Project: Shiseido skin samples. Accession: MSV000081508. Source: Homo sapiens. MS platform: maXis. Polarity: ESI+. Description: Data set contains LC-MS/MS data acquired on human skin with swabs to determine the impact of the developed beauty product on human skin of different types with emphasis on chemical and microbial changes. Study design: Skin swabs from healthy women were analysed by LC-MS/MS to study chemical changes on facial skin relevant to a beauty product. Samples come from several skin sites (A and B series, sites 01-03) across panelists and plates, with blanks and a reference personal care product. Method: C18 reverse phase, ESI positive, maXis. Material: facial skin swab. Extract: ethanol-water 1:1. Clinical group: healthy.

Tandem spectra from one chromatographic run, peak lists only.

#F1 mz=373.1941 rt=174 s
87.042 30
129.052 73
134.087 17
136.051 20
151.073 17
153.055 19
170.037 18
173.079 74
174.081 27
175.097 29
195.122 18
197.078 20
207.094 19
217.106 68
218.114 23
229.112 21
238.113 21
242.111 21
245.144 16
259.119 23
261.128 100
273.131 17
285.136 21
301.093 15
305.158 57
315.156 18
347.169 29
349.175 27

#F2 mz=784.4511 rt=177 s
87.045 8
109.032 27
117.059 8
129.056 12
133.086 21
153.051 14
197.077 10
241.106 9
259.123 11
285.136 18
298.100 8
303.142 38
304.146 17
347.173 35
391.196 38
398.753 9
435.219 23
436.231 10
479.251 61
480.250 13
523.270 36
524.271 18
567.301 28
568.314 11
612.330 8
735.397 35
736.391 10
784.455 100

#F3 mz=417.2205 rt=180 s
89.062 16
90.067 12
109.030 42
133.084 25
135.043 15
151.097 13
153.056 28
173.077 46
177.111 19
179.069 14
207.088 22
217.105 74
229.104 24
239.151 18
241.114 22
261.132 90
287.149 16
293.159 15
304.149 26
305.158 100
321.898 13
325.057 13
327.147 19
347.171 22
349.194 44
381.147 14
393.208 41
395.224 13

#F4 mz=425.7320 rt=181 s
109.029 32
133.085 52
151.093 23
153.055 95
173.078 100
178.136 20
195.124 33
197.081 31
207.052 28
217.103 86
219.119 21
226.095 25
239.150 32
241.108 30
245.140 20
261.130 93
277.093 31
283.175 68
285.127 43
305.158 46
306.158 37
347.172 44
349.191 63
365.148 25
391.196 55
393.205 65
394.213 20
409.190 34

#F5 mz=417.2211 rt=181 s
97.029 12
109.028 29
125.062 11
129.050 14
133.087 47
153.056 21
173.080 74
195.125 27
197.092 13
217.104 100
218.095 13
238.122 12
259.128 19
261.132 62
283.176 14
285.137 12
303.137 24
305.159 71
331.173 12
347.166 31
349.184 28
362.110 13
391.196 37
391.225 12
392.210 12
401.209 17
415.193 14
417.216 13

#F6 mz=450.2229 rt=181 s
133.083 4
154.063 2
173.080 6
177.113 2
185.077 3
187.031 2
197.080 2
217.105 15
241.105 2
261.131 9
262.137 3
263.106 2
269.116 2
303.141 2
305.153 6
306.161 6
329.161 2
347.159 2
349.183 6
391.204 4
393.215 3
394.200 2
419.513 2
423.213 5
447.215 8
447.719 16
448.221 8
450.226 100

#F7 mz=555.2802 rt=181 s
89.067 12
133.088 15
151.039 23
154.064 14
171.075 13
173.080 19
181.051 52
182.053 12
217.110 19
219.104 14
229.150 13
232.937 14
262.155 14
301.083 12
310.988 17
319.107 29
343.099 12
348.979 14
380.770 13
380.979 12
391.194 13
417.203 12
435.227 34
495.552 15
551.770 16
553.266 23
553.760 17
555.284 100

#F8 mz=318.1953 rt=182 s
89.057 61
98.974 13
107.068 14
133.086 100
134.090 13
135.102 13
157.090 14
167.035 18
169.189 11
175.102 16
176.986 10
177.113 65
190.996 13
209.159 10
216.071 20
231.075 22
232.021 17
237.142 10
240.086 13
246.025 12
265.160 15
267.080 16
274.133 11
283.176 25
289.102 12
291.210 10
297.098 51
298.103 20

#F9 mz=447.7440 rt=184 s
109.032 34
133.084 27
153.054 15
171.063 18
173.076 23
175.096 18
177.111 28
195.123 15
207.055 15
215.108 17
217.104 73
233.069 33
239.147 43
261.130 100
263.133 16
277.098 19
284.121 24
305.159 75
306.160 22
347.173 35
348.165 17
349.183 84
391.198 55
392.202 22
393.198 21
423.225 27
435.227 28
437.228 20

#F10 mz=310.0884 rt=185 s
146.997 29
147.122 33
158.931 12
167.070 68
175.111 20
185.005 8
190.061 13
192.024 26
193.035 25
217.086 24
219.067 26
219.106 20
227.051 26
229.041 15
233.879 18
235.090 21
245.036 23
247.075 22
247.178 35
248.083 20
256.767 9
264.111 19
269.038 27
291.101 26
293.200 24
295.107 29
302.105 16
310.088 100

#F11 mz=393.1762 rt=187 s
133.084 14
167.069 27
189.051 16
207.165 14
211.092 18
212.094 17
233.093 16
234.080 16
251.085 38
252.086 16
278.093 15
281.028 21
297.093 14
299.675 15
321.117 17
326.150 24
333.126 22
337.666 16
347.113 16
348.173 33
359.187 34
360.185 19
370.175 96
370.675 100
371.173 32
382.126 16
390.891 14
390.932 17

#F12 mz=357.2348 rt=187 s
89.060 100
133.086 56
144.079 30
155.096 28
168.069 23
174.070 37
189.046 37
207.056 34
210.111 38
219.131 28
221.136 32
232.133 26
233.072 23
237.077 32
255.880 24
261.040 20
263.084 50
271.926 32
284.133 39
303.116 35
319.097 32
320.184 30
328.110 30
331.220 24
337.171 95
340.211 65
345.202 27
351.212 45

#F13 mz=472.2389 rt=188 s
133.086 10
151.089 4
153.055 5
173.080 6
177.119 3
217.106 7
239.154 8
241.110 3
251.075 3
261.130 8
271.145 3
283.172 7
285.138 4
305.155 14
327.205 4
329.163 3
349.185 11
350.186 3
391.201 7
435.161 3
435.222 11
445.752 3
455.206 4
469.229 18
469.730 15
470.228 5
470.291 3
472.240 100

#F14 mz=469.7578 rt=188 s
109.028 44
129.053 49
131.070 40
153.056 85
173.076 48
175.051 34
195.134 47
217.108 52
219.124 34
233.082 55
251.085 36
261.130 79
277.092 44
283.172 55
285.147 49
305.158 50
306.164 65
317.658 32
347.168 36
349.189 100
373.192 34
381.196 32
391.195 49
399.189 36
417.222 42
435.234 56
445.238 84
455.202 35

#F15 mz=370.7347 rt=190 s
89.060 37
103.039 6
122.058 5
133.086 100
134.086 5
144.076 10
147.065 8
155.105 6
177.111 36
181.044 6
194.062 9
199.129 7
202.104 5
210.124 7
217.110 5
221.137 20
223.161 6
232.133 9
239.155 13
240.155 5
243.146 6
272.884 5
283.175 14
303.142 6
340.827 7
362.222 7
363.310 5
369.204 6

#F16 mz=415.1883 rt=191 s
207.046 18
233.073 58
277.099 36
296.859 18
300.185 18
303.112 18
314.076 22
320.370 33
322.370 22
341.388 19
350.027 26
357.385 21
370.164 21
370.675 44
377.195 19
381.207 22
381.691 67
382.712 20
386.876 17
389.912 20
392.189 100
392.689 53
392.963 22
393.192 61
394.201 19
397.754 23
399.222 25
415.188 33

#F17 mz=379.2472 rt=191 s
89.059 55
131.086 39
133.093 100
177.112 82
180.034 35
183.075 39
196.085 34
205.086 39
207.063 35
210.120 38
214.925 26
225.032 46
233.077 32
254.135 32
274.072 30
276.156 28
284.279 34
311.368 45
327.194 46
328.910 32
338.112 39
339.409 38
354.154 29
360.387 39
371.732 52
373.192 38
373.210 42
373.715 35

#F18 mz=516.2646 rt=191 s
129.048 7
133.084 7
153.054 20
163.030 7
205.088 7
211.091 7
217.104 6
251.082 7
261.111 6
277.097 10
310.912 7
348.169 5
349.189 6
413.185 6
420.499 9
426.854 7
437.239 17
454.510 5
488.074 6
489.256 7
489.761 8
498.285 7
498.492 19
507.511 11
513.261 8
513.764 12
514.762 8
516.261 100

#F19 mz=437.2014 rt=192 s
171.035 4
189.044 14
207.053 9
225.069 5
233.070 21
240.112 3
251.079 20
262.121 3
277.095 12
321.123 5
326.154 4
370.174 5
370.673 3
381.193 3
392.188 10
393.188 3
403.210 24
403.712 17
404.209 7
406.219 6
414.200 100
414.700 31
415.204 12
416.195 6

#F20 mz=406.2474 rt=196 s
87.044 3
89.060 67
102.067 11
124.081 9
131.071 4
133.086 100
134.089 8
146.094 7
155.099 22
164.104 10
168.107 4
175.097 5
177.112 63
178.114 5
199.126 20
221.138 27
239.149 4
243.151 11
265.165 6
283.174 7
327.199 4
406.250 4

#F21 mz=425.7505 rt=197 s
89.059 65
107.070 3
131.068 6
133.086 100
134.092 4
155.100 6
166.088 3
175.097 4
177.112 52
186.117 4
195.130 3
199.129 5
210.118 7
221.136 16
232.130 6
233.069 3
239.147 4
243.154 3
254.141 7
262.127 5
327.200 4
403.203 4
406.242 4
417.239 20
417.742 7
424.223 3

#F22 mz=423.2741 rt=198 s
133.090 82
177.115 91
180.999 57
189.038 67
207.058 54
233.071 31
235.097 35
249.118 72
261.097 38
261.133 85
264.854 84
283.189 50
285.058 100
330.058 35
340.869 99
341.995 53
343.124 69
355.189 40
368.839 25
376.006 50
380.028 28
391.085 29
404.866 63
407.148 44
407.963 58
412.028 40
417.807 35
421.147 39

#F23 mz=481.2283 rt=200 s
174.070 4
189.043 8
207.054 10
233.070 29
251.079 32
252.086 5
263.121 5
277.097 33
303.114 8
321.122 12
326.652 7
391.171 5
392.194 14
414.197 24
436.215 15
439.252 5
447.234 37
447.736 28
448.234 14
449.730 6
450.245 8
450.746 4
458.225 100
458.724 56
459.237 12
459.720 6
460.221 10
463.250 5

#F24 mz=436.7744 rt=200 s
89.083 69
102.093 7
133.122 100
144.116 10
155.138 9
166.131 10
175.141 18
177.158 96
178.163 6
188.148 9
195.172 8
197.173 6
199.142 6
210.171 11
221.198 32
239.212 10
243.212 9
251.726 6
283.245 16
326.233 6
327.287 7
332.957 8
338.988 6
349.269 6
351.288 7
353.311 6
428.370 16
428.885 6

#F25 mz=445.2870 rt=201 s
89.084 27
133.121 100
166.137 20
174.114 18
175.148 17
177.161 29
178.162 19
188.153 32
210.166 20
215.119 18
218.160 24
221.199 24
233.131 25
240.185 26
276.230 23
277.164 21
319.134 19
321.205 16
342.352 21
350.280 17
381.239 19
385.317 16
425.337 22
428.371 53
435.329 18
436.889 39
439.367 50
439.861 17

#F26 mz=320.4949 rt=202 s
86.046 13
89.083 20
148.093 14
152.103 14
161.102 16
174.117 50
175.131 25
176.128 14
183.126 24
189.092 39
189.805 17
196.137 65
205.143 21
207.109 24
208.117 13
218.154 17
233.131 63
240.174 85
251.144 95
262.195 94
277.168 100
284.211 32
284.719 26
295.180 16
301.152 17
303.199 27
314.925 16
315.242 20

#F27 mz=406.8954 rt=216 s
89.059 68
90.067 5
102.068 13
113.058 3
117.090 4
124.081 9
131.070 5
133.087 100
134.091 6
146.095 6
155.098 17
164.103 6
174.073 5
177.113 58
178.111 6
189.044 3
196.085 7
199.125 11
218.101 4
221.138 15
233.070 6
234.073 4
239.148 7
240.114 7
243.153 4
277.099 6
283.174 13
327.203 9

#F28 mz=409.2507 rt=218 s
80.054 5
87.044 4
89.060 68
102.067 15
107.071 6
124.080 10
131.070 6
133.086 100
134.091 9
144.079 3
146.095 10
155.099 20
164.105 6
166.087 6
175.098 6
177.112 83
178.118 5
186.117 6
188.104 8
199.126 11
221.140 24
239.147 7
265.164 7
283.174 20
327.203 13
349.185 4
393.208 4

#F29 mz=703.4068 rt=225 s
87.047 19
89.059 48
133.086 100
161.117 17
175.092 13
177.112 71
178.114 19
181.052 50
182.053 13
199.058 13
221.140 18
239.153 11
252.161 10
254.142 14
283.173 12
353.215 21
371.231 9
397.237 9
432.287 13
441.267 15
482.266 12
490.308 9
525.307 12
582.583 10
700.411 37
700.926 17
701.422 17
703.405 26

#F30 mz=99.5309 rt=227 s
99.005 100

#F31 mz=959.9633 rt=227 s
114.069 12
163.069 10
271.130 9
388.890 9
397.098 10
429.166 14
433.259 9
465.279 13
495.148 8
515.167 9
546.773 9
616.530 9
639.162 11
670.190 11
677.177 10
723.445 10
740.429 9
768.164 10
770.989 9
782.587 11
818.236 10
849.766 12
852.136 11
862.013 14
883.955 9
890.640 9
917.107 10
959.964 100

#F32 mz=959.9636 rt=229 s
286.075 11
337.179 15
372.150 21
394.136 11
413.160 17
434.179 10
450.699 19
457.154 15
461.237 22
465.238 12
498.127 15
509.759 22
537.683 21
548.147 9
566.170 10
584.797 9
595.314 18
610.764 28
611.261 20
621.975 12
648.750 9
665.416 16
749.703 11
755.164 11
821.233 17
941.005 23
948.805 10
959.964 100

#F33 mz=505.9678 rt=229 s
80.055 7
89.059 54
95.007 6
117.091 9
133.087 100
146.091 7
162.120 6
175.095 11
177.114 50
178.115 7
179.125 7
214.941 9
221.137 19
243.151 11
265.137 6
283.172 11
284.179 7
297.139 7
327.203 17
399.858 6
404.452 7
415.258 6
429.343 6
469.319 6
483.167 8
485.767 7
487.986 6
503.296 7

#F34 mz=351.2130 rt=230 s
133.065 3
234.866 5
234.941 5
241.938 4
262.918 5
270.166 6
279.087 2
303.939 5
314.063 2
322.959 7
325.217 2
325.838 5
330.865 4
344.171 5
351.214 100

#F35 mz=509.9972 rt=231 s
121.066 32
181.081 43
195.115 26
210.084 29
219.095 28
227.144 25
229.928 32
246.048 32
318.818 33
321.932 32
330.956 30
377.881 34
399.225 27
399.483 24
422.474 40
437.701 32
465.041 29
465.334 34
466.938 25
479.508 38
489.798 24
498.504 83
498.656 30
499.138 25
499.514 36
507.216 26
507.496 100
507.935 39

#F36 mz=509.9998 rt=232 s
153.057 32
185.948 24
245.934 27
263.088 23
299.074 35
337.880 24
342.933 28
350.968 26
358.935 29
366.231 40
395.482 40
398.097 25
419.799 26
428.839 22
430.955 25
439.964 41
442.477 26
444.976 27
451.118 22
478.266 23
498.504 31
498.993 25
501.515 34
503.341 28
503.975 28
507.495 100
507.811 27
508.308 25

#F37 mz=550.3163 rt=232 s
87.042 8
89.060 51
93.040 8
107.072 14
117.089 9
124.080 8
133.087 100
135.093 9
177.113 95
188.104 8
199.121 15
201.110 9
219.120 11
221.138 17
227.110 8
239.144 9
250.804 10
263.148 13
277.100 14
283.175 12
310.214 9
327.208 18
337.172 8
364.997 7
435.227 7
459.282 12
506.298 9
530.987 9

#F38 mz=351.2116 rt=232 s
151.096 2
225.113 13
244.908 13
257.094 5
272.905 3
300.828 8
326.904 11
332.883 5
334.033 9
335.006 9
351.216 100

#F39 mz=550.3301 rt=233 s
87.045 46
89.057 16
105.065 15
117.094 11
127.076 12
133.087 100
134.094 16
151.979 19
155.106 21
159.103 12
165.086 13
177.110 83
177.136 13
179.123 14
207.068 14
221.136 27
253.083 11
283.175 13
287.142 19
327.185 11
328.202 11
328.803 18
352.204 13
408.830 13
449.211 12
502.313 11
515.441 14
527.006 11

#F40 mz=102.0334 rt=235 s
88.024 100

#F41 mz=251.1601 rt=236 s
101.060 5
178.885 3
198.932 7
199.922 6
206.935 3
209.003 5
216.920 2
216.952 4
220.106 6
221.927 8
234.954 17
235.045 6
251.163 100

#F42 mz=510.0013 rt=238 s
159.104 30
173.099 16
188.982 19
203.930 25
210.118 28
225.108 19
231.139 17
397.137 17
399.482 26
405.978 18
414.841 19
428.148 17
432.932 16
434.797 19
451.996 22
463.007 31
471.294 16
473.835 22
477.087 18
486.187 26
489.487 26
498.491 58
498.986 52
507.309 81
507.500 100
507.583 18
507.993 24
508.308 32

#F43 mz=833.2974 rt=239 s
176.081 49
207.134 83
208.130 46
247.940 45
257.111 75
286.108 47
307.678 61
321.110 61
351.156 100
375.162 49
393.798 67
415.134 43
416.796 48
417.159 56
419.106 55
444.144 70
514.163 79
523.164 51
585.485 46
598.214 76
620.295 44
621.234 46
668.684 81
675.263 49
678.890 51
748.890 49
755.011 50
833.305 81

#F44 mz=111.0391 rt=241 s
79.017 60
88.024 100
90.990 18
100.013 41
100.034 82

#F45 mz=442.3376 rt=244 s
103.074 24
107.086 24
133.084 70
147.104 23
175.131 27
176.134 21
177.112 19
193.050 29
222.044 26
227.103 27
249.112 35
254.169 22
275.138 31
284.120 42
295.996 24
297.190 26
319.816 45
346.983 24
369.161 29
382.829 27
395.136 23
425.222 24
425.305 100
425.366 35
426.288 24
427.238 22
430.918 21
440.390 45

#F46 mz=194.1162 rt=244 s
89.062 47
119.090 50
135.081 33
158.973 58
174.970 24
176.977 46
177.000 60
182.991 41
194.115 100

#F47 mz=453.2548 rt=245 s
101.060 23
122.090 16
131.073 23
147.102 33
211.122 22
229.008 17
239.141 18
251.080 36
252.039 23
253.169 16
266.092 25
272.180 15
297.194 20
318.163 15
329.885 22
342.946 16
367.848 22
376.151 16
379.117 27
379.849 18
381.998 26
391.256 15
416.850 21
433.952 25
449.376 19
449.703 16
451.266 100
453.259 87

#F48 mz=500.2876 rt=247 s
81.030 7
103.076 7
115.086 8
133.088 9
146.087 9
147.100 12
183.109 7
199.095 8
209.052 7
229.093 7
261.111 45
262.111 7
275.165 8
290.166 7
297.195 10
302.846 7
350.874 10
392.977 9
404.484 8
423.204 9
463.238 8
469.904 11
480.819 8
497.796 15
498.310 7
498.487 7
498.600 10
500.286 100

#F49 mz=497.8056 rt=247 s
103.076 76
117.093 25
133.084 48
162.118 26
170.092 24
177.089 24
191.124 21
205.147 24
211.081 25
229.145 20
229.928 21
261.113 100
269.143 24
272.097 21
297.191 39
339.916 27
358.248 24
381.849 22
384.344 20
401.854 22
413.133 19
433.227 20
451.018 21
452.862 26
453.179 19
464.324 22
489.286 20
495.334 28

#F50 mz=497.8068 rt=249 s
103.075 100
134.090 27
147.102 42
161.118 24
185.049 21
197.074 22
219.112 31
234.078 21
240.143 41
243.094 26
247.042 23
277.099 21
303.133 29
314.190 29
321.938 20
359.147 22
365.284 21
372.140 28
381.834 21
401.152 22
413.174 30
437.825 30
439.915 22
471.252 30
473.285 25
485.657 28
486.272 36
495.769 22

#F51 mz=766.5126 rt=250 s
104.076 18
115.054 24
133.084 30
147.099 37
176.145 18
201.090 20
207.058 18
210.086 17
243.165 16
283.093 21
339.116 18
343.087 23
386.883 20
395.287 16
410.849 20
413.741 16
424.813 16
427.180 17
565.276 19
579.692 21
605.439 16
654.951 30
680.467 18
692.714 26
703.219 20
747.813 16
754.636 20
766.512 100
